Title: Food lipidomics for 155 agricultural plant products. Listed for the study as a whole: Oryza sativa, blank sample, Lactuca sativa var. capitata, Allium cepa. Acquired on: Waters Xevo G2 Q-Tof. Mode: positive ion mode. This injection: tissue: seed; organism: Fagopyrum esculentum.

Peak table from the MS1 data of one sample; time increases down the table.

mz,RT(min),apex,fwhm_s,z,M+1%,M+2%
945.803,8.48,8.8e2,12,-,-,-
1004.893,8.48,7.2e2,8,-,-,-
1003.858,8.55,1.6e3,14,-,-,-
599.502,8.55,1.5e3,8,-,-,-
1016.886,8.55,1.1e3,16,-,-,-
986.844,8.59,8.3e2,15,-,-,-
882.487,8.59,6.2e2,8,-,-,-
955.836,8.62,1.3e3,20,-,-,-
881.699,8.62,1.2e3,19,-,-,-
193.147,8.62,9.8e2,50,-,-,-
171.150,8.62,9.3e2,18,-,-,-
392.290,8.65,1.5e3,17,-,-,-
190.963,8.65,9.9e2,17,-,-,-
718.520,8.65,7.8e2,17,-,-,-
399.346,8.65,6.4e2,15,-,-,-
953.827,8.69,1.4e3,12,-,-,-
419.318,8.73,1.9e3,17,-,-,-
939.630,8.76,1.3e3,19,-,-,-
279.163,8.76,6.6e2,15,-,-,-
575.503,8.79,1.9e3,10,-,-,-
896.719,8.83,1.3e3,10,-,-,-
876.254,8.83,1.3e3,8,-,-,-
962.824,8.83,8.5e2,8,-,-,-
873.738,8.86,1.3e3,19,-,-,-
959.854,8.86,7.4e2,17,-,-,-
1006.869,8.86,7.0e2,17,-,-,-
985.860,8.90,1.0e3,15,-,-,-
902.576,8.90,1.0e3,13,-,-,-
999.872,8.90,9.5e2,11,-,-,-
1001.863,8.93,1.0e3,15,-,-,-
838.791,8.93,8.2e2,13,-,-,-
1002.909,8.97,1.5e3,21,-,-,-
986.877,8.97,1.0e3,9,-,-,-
998.866,9.01,1.7e3,15,-,-,-
392.289,9.01,1.4e3,9,-,-,-
982.852,9.01,1.3e3,17,-,-,-
1010.869,9.01,8.4e2,11,-,-,-
183.102,9.01,6.5e2,19,-,-,-
190.959,9.04,1.5e3,42,-,-,-
193.141,9.04,8.3e2,15,-,-,-
151.097,9.07,5.9e2,15,-,-,-
981.871,9.11,1.6e3,10,-,-,-
897.724,9.18,1.8e3,11,-,-,-
948.854,9.21,8.8e2,15,-,-,-
988.876,9.25,8.7e2,8,-,-,-
960.876,9.25,7.4e2,15,-,-,-
987.851,9.25,6.9e2,17,-,-,-
959.851,9.28,1.3e3,11,1,74,-
190.963,9.28,9.5e2,19,-,-,-
838.778,9.28,9.5e2,8,-,-,-
986.862,9.35,1.3e3,20,-,-,-
1013.887,9.35,9.4e2,11,-,-,-
1000.869,9.39,1.9e3,17,-,-,-
930.978,9.39,1.5e3,9,-,-,-
708.649,9.39,1.3e3,10,-,-,-
1072.698,9.39,8.9e2,13,-,-,-
930.413,9.39,7.5e2,9,-,-,-
251.187,9.42,1.6e3,40,-,-,-
1014.897,9.42,9.7e2,15,-,-,-
872.766,9.42,7.9e2,39,-,-,-
151.098,9.42,6.8e2,17,-,-,-
227.133,9.42,6.2e2,23,-,-,-
984.877,9.46,1.9e3,15,-,-,-
195.124,9.46,7.4e2,58,-,-,-
1045.932,9.49,1.8e3,14,-,-,-
427.375,9.52,1.7e3,22,-,-,-
129.103,9.52,9.8e2,47,-,-,-
171.150,9.52,9.5e2,47,-,-,-
279.159,9.56,1.5e3,22,-,-,-
849.749,9.56,1.1e3,6,-,-,-
183.104,9.56,7.9e2,14,-,-,-
251.184,9.59,1.7e3,81,-,-,-
228.198,9.59,1.4e3,39,-,-,-
427.382,9.59,1.3e3,18,-,-,-
444.405,9.59,1.0e3,22,-,-,-
968.877,9.59,9.4e2,12,-,-,-
982.878,9.62,1.3e3,12,-,-,-
718.544,9.62,6.7e2,18,-,-,-
153.094,9.62,6.0e2,16,-,-,-
899.770,9.65,1.3e3,10,-,-,-
103.113,9.65,1.2e3,57,-,-,-
911.781,9.65,1.2e3,8,-,-,-
905.512,9.69,1.6e3,8,-,-,-
904.553,9.69,1.4e3,10,-,-,-
905.433,9.69,1.3e3,6,-,-,-
1034.931,9.69,1.3e3,12,-,-,-
901.795,9.69,7.2e2,10,-,-,-
888.781,9.69,5.9e2,22,-,-,-
975.897,9.72,1.0e3,18,-,-,-
931.358,9.72,1.0e3,15,-,-,-
694.545,9.72,7.2e2,10,-,-,-
1074.715,9.76,8.2e2,12,-,-,-
1014.896,9.76,7.8e2,20,1,94,-
1021.714,9.76,7.5e2,12,-,-,-
1018.900,9.76,7.3e2,12,-,-,-
1019.716,9.76,7.2e2,12,-,-,-
718.532,9.76,6.5e2,10,-,-,-
1060.955,9.79,1.7e3,13,-,-,-
1061.941,9.79,9.9e2,13,-,-,-
988.908,9.79,7.1e2,15,-,-,-
708.665,9.82,1.8e3,19,1,68,-
986.885,9.86,1.7e3,18,1,63,-
1014.928,9.86,7.1e2,18,-,-,-
875.788,9.86,6.5e2,19,-,-,-
410.382,9.86,6.3e2,12,-,-,-
371.319,9.86,6.3e2,14,-,-,-
900.785,9.89,6.4e2,10,-,-,-
477.365,9.89,5.9e2,11,-,-,-
129.106,9.91,8.6e2,25,-,-,-
227.131,9.91,8.3e2,16,-,-,-
338.334,9.93,8.0e2,10,-,-,-
1044.900,9.93,6.0e2,12,-,-,-
958.098,9.96,1.9e3,10,-,-,-
1026.923,9.96,1.6e3,9,-,-,-
384.370,9.96,1.5e3,9,-,-,-
1074.960,9.96,1.2e3,9,-,-,-
169.089,9.96,7.6e2,34,-,-,-
939.831,9.96,7.3e2,7,-,-,-
957.629,9.99,1.6e3,7,-,-,-
1087.955,9.99,1.3e3,10,-,-,-
876.784,9.99,1.2e3,19,-,-,-
1030.891,9.99,1.1e3,14,-,-,-
183.101,9.99,8.3e2,14,-,-,-
900.795,10.02,7.0e2,8,-,-,-
898.779,10.02,6.2e2,14,-,-,-
903.806,10.06,6.3e2,10,-,-,-
251.173,10.08,1.5e3,12,-,-,-
193.144,10.08,7.8e2,45,-,-,-
399.350,10.10,9.0e2,19,-,-,-
711.677,10.10,7.9e2,15,-,-,-
718.552,10.10,6.3e2,20,-,-,-
444.413,10.10,6.2e2,9,-,-,-
988.852,10.13,1.5e3,10,-,-,-
921.852,10.13,1.3e3,17,-,-,-
227.126,10.13,1.0e3,11,-,-,-
927.753,10.13,9.3e2,14,-,-,-
699.664,10.13,6.4e2,9,-,-,-
129.102,10.17,1.1e3,51,-,-,-
195.128,10.17,8.2e2,10,-,-,-
211.134,10.17,6.7e2,29,-,-,-
1003.913,10.20,1.6e3,14,-,-,-
901.799,10.20,8.7e2,8,1,81,-
977.904,10.20,7.5e2,16,-,-,-
213.111,10.20,6.9e2,21,-,-,-
1012.912,10.23,1.3e3,6,1,94,-
149.026,10.23,1.0e3,24,-,-,-
933.541,10.23,6.0e2,12,-,-,-
988.923,10.27,1.2e3,16,-,-,-
1063.956,10.27,1.1e3,10,-,-,-
1004.893,10.27,1.0e3,16,-,-,-
1016.915,10.27,9.0e2,19,1,49,-
989.894,10.27,7.9e2,14,-,-,-
959.590,10.31,9.5e2,10,-,-,-
960.684,10.31,7.2e2,10,-,-,-
1089.985,10.34,1.3e3,7,-,-,-
718.535,10.34,8.3e2,26,-,-,-
1042.925,10.34,7.3e2,16,-,-,-
1032.907,10.37,6.4e2,10,-,-,-
996.893,10.40,1.5e3,8,-,-,-
190.958,10.40,1.4e3,72,-,-,-
185.117,10.40,6.0e2,15,-,-,-
449.342,10.42,7.7e2,39,-,-,-
193.140,10.42,7.4e2,16,-,-,-
428.382,10.44,8.0e2,8,-,-,-
1040.925,10.47,1.1e3,11,-,-,-
169.086,10.47,6.7e2,23,-,-,-
876.761,10.47,6.2e2,10,-,-,-
1028.944,10.51,1.7e3,9,-,-,-
1115.992,10.51,1.0e3,8,-,-,-
171.150,10.51,9.1e2,23,-,-,-
902.795,10.51,7.0e2,11,1,56,-
951.831,10.53,1.2e3,9,-,-,-
949.906,10.53,1.1e3,11,-,-,-
967.812,10.53,1.0e3,11,-,-,-
399.345,10.53,7.8e2,17,-,-,-
171.135,10.56,8.8e2,12,-,-,-
193.144,10.56,8.7e2,14,-,-,-
908.854,10.60,1.2e3,9,-,-,-
1005.914,10.62,1.4e3,7,1,49,-
198.190,10.62,7.6e2,10,-,-,-
1051.946,10.62,6.3e2,13,-,-,-
941.856,10.64,8.4e2,9,-,-,-
955.805,10.66,1.4e3,10,-,-,-
874.781,10.66,6.4e2,31,1,67,-
103.112,10.69,1.4e3,40,-,-,-
1044.930,10.69,8.0e2,15,-,-,-
960.561,10.72,8.1e2,8,2,159,-
1092.007,10.72,7.5e2,10,-,-,-
1032.934,10.75,1.5e3,11,-,-,-
293.187,10.75,7.9e2,6,-,-,-
207.158,10.75,7.7e2,15,-,-,-
1181.051,10.75,6.6e2,11,-,-,-
961.131,10.75,6.1e2,12,-,-,-
1030.900,10.78,8.1e2,12,-,-,-
987.689,10.83,1.1e3,8,-,-,-
1117.017,10.83,1.1e3,9,-,-,-
183.100,10.83,7.8e2,16,-,-,-
1042.945,10.85,1.0e3,8,-,-,-
227.129,10.85,7.6e2,11,-,-,-
188.959,10.87,1.6e3,89,-,-,-
399.340,10.87,8.7e2,16,-,-,-
724.691,10.87,6.9e2,10,-,-,-
1104.004,10.89,1.2e3,9,1,52,-
716.525,10.89,6.7e2,17,-,-,-
1118.014,10.89,6.0e2,8,-,-,-
995.841,10.95,1.4e3,10,-,-,-
338.340,10.95,6.5e2,17,-,-,-
428.379,10.97,8.2e2,6,-,-,-
1039.947,10.97,6.5e2,4,1,91,-
1053.956,10.98,1.3e3,8,-,-,-
309.224,10.98,8.0e2,5,-,-,-
444.402,10.98,7.7e2,4,-,-,-
253.139,11.00,7.0e2,9,-,-,-
413.262,11.00,6.2e2,5,-,-,-
979.885,11.01,1.8e3,5,-,-,-
449.337,11.01,1.1e3,9,-,-,-
169.088,11.01,1.0e3,17,-,-,-
188.954,11.04,1.6e3,5,-,-,-
1033.860,11.04,1.5e3,7,-,-,-
420.332,11.05,1.1e3,8,-,-,-
167.106,11.05,9.9e2,3,-,-,-
183.101,11.05,7.6e2,12,-,-,-
293.199,11.06,1.2e3,5,-,-,-
123.928,11.06,9.0e2,5,-,-,-
171.151,11.07,9.2e2,8,-,-,-
280.163,11.07,6.2e2,5,-,-,-
1041.962,11.07,1.2e3,3,-,-,-
187.132,11.07,1.0e3,2,-,-,-
900.803,11.07,7.3e2,8,-,-,-
1041.948,11.08,1.1e3,5,-,-,-
1042.968,11.09,1.3e3,4,-,-,-
211.134,11.09,9.0e2,16,-,-,-
227.124,11.09,9.0e2,4,-,-,-
902.812,11.09,7.9e2,19,1,43,-
477.364,11.09,6.0e2,6,-,-,-
188.960,11.10,1.9e3,11,-,-,-
444.398,11.10,6.7e2,6,-,-,-
1005.873,11.12,1.4e3,5,-,-,-
478.347,11.12,9.1e2,5,-,-,-
716.512,11.12,5.9e2,10,-,-,-
936.893,11.13,1.1e3,12,1,42,-
1042.944,11.13,8.4e2,7,-,-,-
371.307,11.13,6.4e2,5,-,-,-
983.837,11.16,1.6e3,4,-,-,-
1033.955,11.16,1.2e3,8,-,-,-
977.946,11.16,6.2e2,10,-,-,-
985.830,11.18,1.3e3,3,-,-,-
1032.950,11.18,1.0e3,13,-,-,-
1078.993,11.18,8.0e2,9,-,-,-
1059.012,11.20,8.4e2,10,-,-,-
990.757,11.21,7.3e2,10,-,-,-
251.186,11.23,1.7e3,28,-,-,-
1058.962,11.23,1.6e3,8,-,-,-
211.131,11.23,9.3e2,8,-,-,-
1076.996,11.23,7.4e2,6,1,37,-
156.140,11.23,6.5e2,6,-,-,-
1017.963,11.25,1.8e3,15,1,35,-
977.917,11.25,9.4e2,13,-,-,-
1044.970,11.25,6.5e2,16,-,-,-
169.083,11.27,9.1e2,5,-,-,-
205.086,11.27,6.5e2,12,-,-,-
977.892,11.27,5.9e2,12,-,-,-
193.147,11.28,8.5e2,8,-,-,-
165.089,11.29,7.2e2,3,-,-,-
1104.998,11.30,1.5e3,9,-,-,-
227.129,11.31,8.6e2,18,-,-,-
420.322,11.33,1.3e3,49,-,-,-
874.785,11.34,5.9e2,22,-,-,-
716.525,11.36,7.8e2,5,-,-,-
156.113,11.36,6.1e2,9,-,-,-
171.147,11.37,1.1e3,17,-,-,-
399.347,11.37,9.6e2,12,-,-,-
1040.963,11.37,7.8e2,7,1,59,-
720.765,11.39,7.8e2,7,1,40,-
1019.898,11.40,1.7e3,7,-,-,-
1056.996,11.40,1.1e3,6,-,-,-
155.107,11.40,7.5e2,6,-,-,-
1057.974,11.41,8.6e2,4,-,-,-
193.148,11.42,1.1e3,7,-,-,-
428.387,11.42,5.9e2,12,-,-,-
977.943,11.43,1.3e3,3,-,-,-
1020.891,11.43,8.3e2,7,-,-,-
399.356,11.44,6.7e2,3,-,-,-
309.223,11.45,9.7e2,4,-,-,-
1018.954,11.45,6.8e2,6,1,69,-
157.088,11.45,6.7e2,7,-,-,-
193.142,11.46,8.0e2,1,-,-,-
824.757,11.46,7.4e2,2,-,-,-
413.267,11.46,6.5e2,4,-,-,-
371.318,11.46,9.0e2,5,-,-,-
1021.905,11.46,8.4e2,2,-,-,-
246.171,11.46,6.7e2,2,-,-,-
167.104,11.46,5.9e2,4,-,-,-
444.404,11.46,9.1e2,3,-,-,-
197.119,11.46,8.7e2,7,-,-,-
207.157,11.46,7.3e2,2,-,-,-
190.959,11.47,1.4e3,24,-,-,-
420.316,11.47,1.3e3,2,-,-,-
1017.952,11.47,9.8e2,3,-,-,-
780.709,11.47,7.7e2,2,-,-,-
102.091,11.47,7.3e2,2,-,-,-
157.082,11.48,7.7e2,2,-,-,-
978.939,11.48,7.3e2,3,-,-,-
177.052,11.48,6.8e2,2,-,-,-
1004.958,11.49,1.0e3,2,-,-,-
384.345,11.49,8.5e2,1,-,-,-
155.110,11.49,7.4e2,2,-,-,-
139.047,11.49,5.9e2,2,-,-,-
1016.932,11.49,8.5e2,2,-,-,-
338.341,11.49,6.5e2,2,-,-,-
129.104,11.50,1.4e3,9,-,-,-
399.339,11.50,7.8e2,2,-,-,-
195.134,11.50,7.8e2,2,-,-,-
107.071,11.50,7.4e2,2,-,-,-
211.134,11.50,1.3e3,4,-,-,-
190.959,11.50,1.2e3,1,-,-,-
874.769,11.50,9.6e2,2,-,-,-
1043.971,11.50,6.0e2,3,-,-,-
1066.965,11.50,1.0e3,2,-,-,-
413.271,11.50,7.1e2,6,-,-,-
441.298,11.50,6.4e2,2,-,-,-
157.091,11.51,8.0e2,5,-,-,-
399.345,11.51,9.2e2,2,-,-,-
237.172,11.51,6.1e2,4,-,-,-
981.890,11.52,9.7e2,2,-,-,-
1007.892,11.52,8.8e2,2,-,-,-
187.126,11.52,5.9e2,2,-,-,-
205.088,11.52,1.1e3,4,-,-,-
991.926,11.52,8.6e2,2,-,-,-
444.407,11.53,9.2e2,5,-,-,-
251.169,11.53,8.1e2,2,-,-,-
1043.990,11.53,6.4e2,2,-,-,-
151.096,11.53,1.1e3,3,-,-,-
1014.914,11.53,6.6e2,2,-,-,-
517.285,11.53,6.1e2,2,-,-,-
371.315,11.54,1.1e3,9,-,-,-
428.384,11.54,9.6e2,2,-,-,-
1044.970,11.54,9.2e2,4,-,-,-
1007.905,11.54,8.8e2,1,-,-,-
399.347,11.54,1.3e3,6,-,-,-
902.829,11.54,8.8e2,1,-,-,-
171.146,11.54,8.1e2,3,-,-,-
188.960,11.55,1.6e3,2,-,-,-
139.049,11.55,1.1e3,1,-,-,-
183.102,11.56,1.0e3,4,-,-,-
1066.983,11.56,8.7e2,3,-,-,-
163.136,11.56,6.9e2,2,-,-,-
226.180,11.56,6.8e2,3,-,-,-
1043.971,11.56,7.7e2,2,1,75,-
309.234,11.56,6.0e2,2,-,-,-
1004.948,11.57,1.9e3,5,1,21,12
1040.952,11.57,7.7e2,3,-,-,-
1007.890,11.57,6.8e2,4,-,-,-
1040.963,11.57,1.1e3,5,-,-,-
449.338,11.57,1.1e3,7,-,-,-
227.130,11.57,8.7e2,4,-,-,-
205.083,11.57,7.4e2,2,-,-,-
978.940,11.57,6.6e2,2,-,-,-
211.137,11.58,9.0e2,3,-,-,-
195.099,11.58,6.7e2,2,-,-,-
135.101,11.58,6.1e2,2,-,-,-
103.112,11.59,1.3e3,7,-,-,-
171.104,11.59,7.1e2,3,-,-,-
371.309,11.60,8.0e2,3,-,-,-
1004.957,11.60,1.2e3,1,-,-,-
1041.958,11.60,1.1e3,5,-,-,-
428.379,11.60,8.4e2,2,-,-,-
185.120,11.60,6.6e2,3,-,-,-
900.793,11.61,6.0e2,2,-,-,-
171.101,11.61,8.0e2,3,-,-,-
187.126,11.61,7.3e2,3,-,-,-
716.524,11.61,5.9e2,3,-,-,-
1007.918,11.62,7.3e2,2,-,-,-
444.405,11.62,7.2e2,1,-,-,-
393.297,11.62,6.6e2,4,-,-,-
283.152,11.62,6.6e2,2,-,-,-
485.429,11.63,1.0e3,2,-,-,-
225.119,11.63,6.6e2,3,-,-,-
393.291,11.63,6.5e2,2,-,-,-
477.373,11.63,6.4e2,4,-,-,-
125.096,11.63,6.2e2,3,-,-,-
193.141,11.64,1.4e3,2,-,-,-
183.099,11.64,8.0e2,3,-,-,-
190.957,11.64,1.4e3,4,-,-,-
227.127,11.64,1.0e3,9,-,-,-
114.090,11.65,9.6e2,3,-,-,-
197.116,11.65,8.1e2,3,-,-,-
199.169,11.65,7.1e2,3,-,-,-
139.044,11.65,6.4e2,2,-,-,-
129.100,11.65,1.3e3,2,-,-,-
151.099,11.66,1.2e3,3,-,-,-
449.345,11.66,9.0e2,4,-,-,-
195.119,11.66,8.7e2,4,-,-,-
1029.950,11.67,8.9e2,3,-,-,-
990.922,11.67,6.0e2,2,-,-,-
444.393,11.68,7.0e2,1,-,-,-
201.113,11.68,6.1e2,6,-,-,-
171.146,11.68,1.3e3,3,-,-,-
252.187,11.68,7.0e2,2,-,-,-
1028.957,11.69,6.1e2,6,-,-,-
